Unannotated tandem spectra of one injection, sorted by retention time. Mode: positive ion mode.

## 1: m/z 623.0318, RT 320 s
623.031 Th / 1000
540.003 Th / 787
477.984 Th / 266
558.013 Th / 257
475.991 Th / 157
455.982 Th / 128
393.964 Th / 125
541.007 Th / 103
413.969 Th / 95
415.965 Th / 93

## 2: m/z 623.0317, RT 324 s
623.032 Th / 1000
540.002 Th / 834
477.985 Th / 314
558.015 Th / 272
475.991 Th / 156
393.964 Th / 141
455.980 Th / 134
413.970 Th / 119
415.966 Th / 107
523.353 Th / 92

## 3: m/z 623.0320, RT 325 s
623.032 Th / 1000
540.003 Th / 853
477.985 Th / 345
558.016 Th / 328
475.989 Th / 215
393.963 Th / 203
455.983 Th / 190
413.969 Th / 138
331.947 Th / 128
415.966 Th / 117

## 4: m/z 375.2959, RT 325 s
375.296 Th / 1000
250.155 Th / 652
249.148 Th / 560
251.163 Th / 405
235.133 Th / 391
157.080 Th / 233
223.129 Th / 224
209.115 Th / 220
195.097 Th / 203
211.130 Th / 141

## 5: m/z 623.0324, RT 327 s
623.031 Th / 1000
540.004 Th / 843
477.985 Th / 292
558.015 Th / 246
455.982 Th / 156
393.963 Th / 143
475.988 Th / 132
415.966 Th / 105
413.969 Th / 103
541.007 Th / 88

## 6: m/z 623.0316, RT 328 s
623.031 Th / 1000
540.004 Th / 830
477.985 Th / 291
558.013 Th / 288
475.989 Th / 193
455.982 Th / 190
393.963 Th / 176
415.967 Th / 129
331.943 Th / 126
413.969 Th / 122

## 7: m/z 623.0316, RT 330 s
623.031 Th / 1000
540.003 Th / 824
477.984 Th / 329
558.016 Th / 238
475.989 Th / 166
455.983 Th / 150
393.962 Th / 148
413.971 Th / 113
415.967 Th / 108
331.945 Th / 90

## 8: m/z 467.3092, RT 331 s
467.308 Th / 1000
465.294 Th / 104
121.074 Th / 29
155.085 Th / 26
449.301 Th / 25
140.047 Th / 24
235.154 Th / 22
337.206 Th / 22
465.244 Th / 20
81.041 Th / 19

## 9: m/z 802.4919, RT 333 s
802.489 Th / 1000
346.117 Th / 265
347.121 Th / 40
202.067 Th / 16
348.122 Th / 16
244.079 Th / 13
184.056 Th / 12
284.116 Th / 11
203.069 Th / 9

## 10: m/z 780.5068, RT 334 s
324.133 Th / 1000
180.081 Th / 549
306.122 Th / 474
228.085 Th / 452
256.082 Th / 423
288.110 Th / 271
325.137 Th / 197
120.054 Th / 126
264.109 Th / 122
184.052 Th / 119

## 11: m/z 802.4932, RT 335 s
802.491 Th / 1000
346.115 Th / 349
333.231 Th / 126
337.262 Th / 101
799.502 Th / 90
621.495 Th / 65
365.160 Th / 64
325.127 Th / 56
323.175 Th / 54
800.473 Th / 54

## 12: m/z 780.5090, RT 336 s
467.308 Th / 1000
184.052 Th / 703
333.230 Th / 531
468.312 Th / 428
324.135 Th / 274
334.234 Th / 209
228.085 Th / 203
256.081 Th / 139
288.111 Th / 123
306.122 Th / 103

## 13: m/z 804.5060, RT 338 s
804.507 Th / 1000
346.116 Th / 224
801.479 Th / 121
802.483 Th / 45
347.119 Th / 37
800.474 Th / 25
333.229 Th / 11
284.112 Th / 9
202.065 Th / 8
583.400 Th / 8

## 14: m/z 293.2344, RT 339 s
95.057 Th / 1000
81.039 Th / 791
95.020 Th / 556
109.073 Th / 475
67.022 Th / 421
131.061 Th / 364
145.077 Th / 278
163.090 Th / 248
107.058 Th / 247
149.073 Th / 224

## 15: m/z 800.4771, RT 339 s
346.116 Th / 1000
800.474 Th / 452
347.121 Th / 151
202.065 Th / 68
284.114 Th / 42
244.078 Th / 37

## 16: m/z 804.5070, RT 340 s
804.507 Th / 1000
346.116 Th / 280
347.120 Th / 49
202.065 Th / 20
583.396 Th / 11
284.113 Th / 10

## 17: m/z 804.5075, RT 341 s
804.505 Th / 1000
802.492 Th / 988
346.116 Th / 467
347.117 Th / 67
377.257 Th / 51
184.053 Th / 42
258.102 Th / 30
449.289 Th / 30

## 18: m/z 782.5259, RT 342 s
228.085 Th / 1000
256.082 Th / 791
324.133 Th / 756
288.110 Th / 702
306.122 Th / 559
180.082 Th / 446
184.053 Th / 373
246.099 Th / 155
325.137 Th / 155
289.113 Th / 142

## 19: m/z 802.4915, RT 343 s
802.492 Th / 1000
346.117 Th / 29
581.384 Th / 23
582.383 Th / 9
286.092 Th / 6
347.118 Th / 5

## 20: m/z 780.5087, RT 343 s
228.086 Th / 1000
256.082 Th / 679
288.111 Th / 595
306.121 Th / 354
229.088 Th / 159
257.086 Th / 135
780.509 Th / 109
180.082 Th / 97
289.113 Th / 94
264.110 Th / 90

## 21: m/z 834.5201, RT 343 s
834.516 Th / 1000
479.272 Th / 966
480.277 Th / 442
184.054 Th / 282
376.129 Th / 265
481.285 Th / 223
377.257 Th / 104
479.213 Th / 73
832.597 Th / 71
371.212 Th / 62

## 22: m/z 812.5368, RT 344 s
184.053 Th / 1000
354.144 Th / 222
457.233 Th / 110
210.092 Th / 109
355.146 Th / 95
185.059 Th / 82
455.304 Th / 78
336.132 Th / 77
810.603 Th / 72
258.100 Th / 71

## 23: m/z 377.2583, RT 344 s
377.257 Th / 1000
375.296 Th / 324
235.130 Th / 207
157.077 Th / 198
250.153 Th / 195
195.097 Th / 151
223.130 Th / 106
207.097 Th / 98
249.150 Th / 96
208.104 Th / 92

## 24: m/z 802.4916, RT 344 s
802.492 Th / 1000
581.381 Th / 39
449.298 Th / 28
377.260 Th / 14
582.388 Th / 14
346.116 Th / 9
286.092 Th / 6
450.303 Th / 5
451.312 Th / 5

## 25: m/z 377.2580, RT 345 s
377.257 Th / 1000
338.201 Th / 127
130.976 Th / 81
337.194 Th / 72
148.988 Th / 46
319.178 Th / 43
375.301 Th / 42
235.140 Th / 38
109.076 Th / 33
234.117 Th / 33

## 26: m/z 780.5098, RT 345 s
228.085 Th / 1000
256.082 Th / 729
288.111 Th / 469
306.121 Th / 258
184.053 Th / 203
229.089 Th / 149
180.081 Th / 98
257.085 Th / 93
307.125 Th / 74
264.108 Th / 72

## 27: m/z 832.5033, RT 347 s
832.505 Th / 1000
479.274 Th / 80
184.053 Th / 72
581.380 Th / 29
480.275 Th / 27
377.257 Th / 16
829.565 Th / 12
481.306 Th / 11
651.469 Th / 10
830.383 Th / 10

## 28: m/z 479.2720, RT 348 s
479.272 Th / 1000
371.210 Th / 401
299.051 Th / 114
223.046 Th / 82
372.214 Th / 72
225.025 Th / 62
461.197 Th / 51
337.258 Th / 50
353.194 Th / 49
477.350 Th / 44

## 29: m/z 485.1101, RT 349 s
485.108 Th / 1000
326.236 Th / 335
483.310 Th / 206
482.287 Th / 152
176.043 Th / 105
135.092 Th / 83

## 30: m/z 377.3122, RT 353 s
157.079 Th / 1000
377.311 Th / 714
159.094 Th / 593
158.083 Th / 149
171.095 Th / 95
149.109 Th / 89
197.114 Th / 64
251.164 Th / 62
107.058 Th / 52
142.055 Th / 51

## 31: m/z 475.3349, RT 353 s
475.335 Th / 1000
457.323 Th / 602
458.324 Th / 174
473.347 Th / 42
461.199 Th / 31
251.034 Th / 29
459.327 Th / 29
132.076 Th / 27
363.200 Th / 27
472.334 Th / 25

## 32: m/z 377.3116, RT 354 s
157.078 Th / 1000
377.310 Th / 603
159.095 Th / 569
375.297 Th / 306
249.148 Th / 278
250.153 Th / 237
235.130 Th / 189
142.053 Th / 130
251.164 Th / 127
223.132 Th / 116

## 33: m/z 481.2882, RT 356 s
481.288 Th / 1000
355.215 Th / 343
356.217 Th / 102
479.313 Th / 74
184.964 Th / 29
461.202 Th / 26
161.109 Th / 18
181.070 Th / 16
121.080 Th / 15

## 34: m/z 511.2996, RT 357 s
509.321 Th / 1000
256.245 Th / 94
511.304 Th / 90
449.296 Th / 81
371.206 Th / 72
283.251 Th / 62
257.248 Th / 55
145.074 Th / 44
508.327 Th / 42
88.047 Th / 38

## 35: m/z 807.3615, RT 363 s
359.138 Th / 1000
247.079 Th / 910
807.360 Th / 631
471.195 Th / 626
135.017 Th / 305
583.249 Th / 265
360.141 Th / 210
695.305 Th / 183
472.198 Th / 145
379.274 Th / 143

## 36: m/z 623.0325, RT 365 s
623.031 Th / 1000
540.004 Th / 803
477.985 Th / 319
558.016 Th / 263
475.991 Th / 163
393.963 Th / 153
455.981 Th / 123
413.973 Th / 102
541.007 Th / 96
415.965 Th / 88

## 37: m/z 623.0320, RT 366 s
623.031 Th / 1000
540.003 Th / 997
477.984 Th / 353
558.016 Th / 298
475.989 Th / 222
455.981 Th / 195
393.964 Th / 172
415.964 Th / 124
413.971 Th / 116
541.001 Th / 97

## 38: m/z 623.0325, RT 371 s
623.032 Th / 1000
540.003 Th / 929
477.987 Th / 373
558.016 Th / 296
393.962 Th / 235
475.990 Th / 191
455.982 Th / 189
415.966 Th / 137
413.969 Th / 111
541.008 Th / 106

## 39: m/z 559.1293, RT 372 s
559.129 Th / 1000
301.201 Th / 29
373.093 Th / 19
137.034 Th / 17
301.045 Th / 16
162.028 Th / 14
223.045 Th / 14
447.279 Th / 14

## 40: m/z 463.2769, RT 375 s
463.277 Th / 1000
355.214 Th / 322
356.218 Th / 95
357.221 Th / 17
373.229 Th / 12
131.021 Th / 12

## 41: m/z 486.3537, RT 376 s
315.221 Th / 1000
149.110 Th / 760
219.192 Th / 351
316.224 Th / 330
191.088 Th / 201
147.094 Th / 188
163.125 Th / 168
245.139 Th / 137
231.122 Th / 119
109.036 Th / 110

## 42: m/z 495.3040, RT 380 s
495.305 Th / 1000
355.214 Th / 243
356.217 Th / 59
493.381 Th / 26
373.227 Th / 23
493.320 Th / 22
463.272 Th / 18
337.261 Th / 15
357.223 Th / 15
184.962 Th / 15

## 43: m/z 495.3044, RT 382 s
495.305 Th / 1000
355.216 Th / 272
356.218 Th / 72
493.329 Th / 14

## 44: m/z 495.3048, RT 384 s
495.305 Th / 1000
355.215 Th / 512
356.217 Th / 106
493.399 Th / 49
163.052 Th / 34
86.065 Th / 27
493.309 Th / 24
373.227 Th / 24
337.262 Th / 23
140.047 Th / 21

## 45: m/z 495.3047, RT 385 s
495.305 Th / 1000
355.215 Th / 614
356.219 Th / 161
357.217 Th / 22
373.221 Th / 19

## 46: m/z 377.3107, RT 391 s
157.079 Th / 1000
377.311 Th / 718
159.094 Th / 564
158.082 Th / 146
149.111 Th / 143
253.181 Th / 114
171.094 Th / 83
107.058 Th / 76
183.101 Th / 75
237.147 Th / 75

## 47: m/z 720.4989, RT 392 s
384.222 Th / 1000
304.251 Th / 760
720.501 Th / 393
385.225 Th / 230
286.240 Th / 196
305.256 Th / 157
702.488 Th / 56
621.483 Th / 53
599.502 Th / 52
287.241 Th / 40

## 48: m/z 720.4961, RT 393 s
384.222 Th / 1000
304.252 Th / 801
720.500 Th / 501
599.497 Th / 281
621.487 Th / 275
305.254 Th / 273
385.224 Th / 167
286.239 Th / 160
120.939 Th / 102
623.500 Th / 89

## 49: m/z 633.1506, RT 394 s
633.149 Th / 1000
631.453 Th / 29
357.062 Th / 21
176.051 Th / 18
286.006 Th / 17
209.064 Th / 15
242.830 Th / 15
301.047 Th / 14

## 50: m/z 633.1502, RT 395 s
633.151 Th / 1000
357.060 Th / 25
356.059 Th / 18
301.044 Th / 12
358.058 Th / 12
631.446 Th / 11
355.055 Th / 11
207.017 Th / 10
73.015 Th / 10
277.197 Th / 10

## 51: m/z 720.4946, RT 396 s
384.222 Th / 1000
304.252 Th / 633
621.485 Th / 627
720.497 Th / 544
599.501 Th / 343
385.223 Th / 235
600.503 Th / 221
622.491 Th / 207
623.500 Th / 192
305.256 Th / 188

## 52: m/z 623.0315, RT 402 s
623.031 Th / 1000
540.003 Th / 873
558.016 Th / 323
477.985 Th / 310
393.963 Th / 169
475.989 Th / 162
455.982 Th / 152
415.965 Th / 124
413.973 Th / 118
331.943 Th / 102

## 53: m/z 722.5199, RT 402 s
722.520 Th / 1000
621.484 Th / 36
599.502 Th / 34
622.487 Th / 27
719.464 Th / 20
600.504 Th / 17
120.940 Th / 15
109.075 Th / 12
720.456 Th / 8
384.220 Th / 7

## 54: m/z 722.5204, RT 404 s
722.524 Th / 1000
621.485 Th / 621
599.504 Th / 284
622.490 Th / 273
719.465 Th / 269
600.509 Th / 228
120.940 Th / 114
720.491 Th / 110
384.216 Th / 78
623.497 Th / 63

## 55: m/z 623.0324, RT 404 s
623.031 Th / 1000
540.003 Th / 865
477.985 Th / 337
558.015 Th / 305
475.989 Th / 176
455.982 Th / 160
393.961 Th / 160
413.971 Th / 131
351.949 Th / 91
415.963 Th / 81

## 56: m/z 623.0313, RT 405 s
623.031 Th / 1000
540.003 Th / 788
477.986 Th / 321
558.013 Th / 231
475.991 Th / 174
455.985 Th / 163
393.962 Th / 126
413.970 Th / 122
415.967 Th / 117
351.953 Th / 72

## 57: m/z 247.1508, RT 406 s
124.061 Th / 1000
107.033 Th / 174
148.066 Th / 170
125.063 Th / 92
83.031 Th / 75
80.920 Th / 71
245.140 Th / 69

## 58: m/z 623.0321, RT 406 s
623.031 Th / 1000
540.004 Th / 883
558.015 Th / 350
477.984 Th / 319
475.991 Th / 184
455.984 Th / 176
393.963 Th / 165
415.966 Th / 142
413.970 Th / 118
331.943 Th / 114

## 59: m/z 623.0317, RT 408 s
623.032 Th / 1000
540.003 Th / 780
477.984 Th / 321
558.016 Th / 290
393.963 Th / 161
455.982 Th / 155
415.963 Th / 122
475.987 Th / 117
413.971 Th / 94
541.009 Th / 88

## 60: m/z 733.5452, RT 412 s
733.545 Th / 1000
184.053 Th / 91
109.075 Th / 62
176.043 Th / 61
575.504 Th / 61
730.981 Th / 54
730.489 Th / 47
482.307 Th / 41
474.371 Th / 40
576.502 Th / 39

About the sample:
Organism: Tricholoma mutabile
Mass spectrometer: impact HD
Extract: methanol
Material: mushroom fruiting body tissue
Setting: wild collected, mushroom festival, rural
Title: Mount Pisgah Mushrooms 2019 Samples
